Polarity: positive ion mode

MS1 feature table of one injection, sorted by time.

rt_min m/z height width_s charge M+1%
18.47 342.807 1.3e1 11 - -
18.48 301.855 3.0e1 4 - -
18.48 385.838 2.7e1 16 - -
18.48 126.965 2.1e1 7 - -
18.48 116.952 1.5e1 10 - -
18.50 142.991 3.7e1 28 - -
18.50 185.988 2.3e1 28 - -
18.52 304.849 2.5e1 7 - -
18.52 378.833 1.7e1 13 - -
18.52 255.853 1.6e1 6 - -
18.52 108.963 1.6e1 16 - -
18.52 400.734 1.1e1 4 - -
18.52 381.831 1.1e1 5 - -
18.52 552.648 1.0e1 12 - -
18.53 269.860 6.1e0 8 - -
18.53 672.569 5.1e0 7 - -
18.55 287.841 1.4e1 9 - -
18.55 155.972 1.1e1 6 - -
18.57 441.761 1.7e1 10 - -
18.57 487.734 1.1e1 12 - -
18.57 546.650 1.0e1 6 - -
18.60 340.816 1.2e1 9 - -
18.60 387.834 8.1e0 7 - -
18.62 195.913 1.9e1 21 - -
18.62 183.973 1.2e1 10 - -
18.64 591.647 1.0e1 7 - -
18.64 483.741 7.2e0 11 - -
18.65 342.812 2.0e1 8 - -
18.65 401.739 1.0e1 7 - -
18.65 335.818 8.8e0 5 - -
18.65 158.005 7.3e0 11 - -
18.67 155.969 1.0e1 7 - -
18.69 297.084 3.2e1 8 - -
18.69 161.969 1.9e1 22 - -
18.69 236.933 1.1e1 20 - -
18.69 188.981 6.6e0 10 - -
18.70 147.952 2.9e1 28 - -
18.70 281.052 2.9e1 12 - -
18.70 156.968 1.8e1 4 - -
18.70 407.753 1.5e1 8 - -
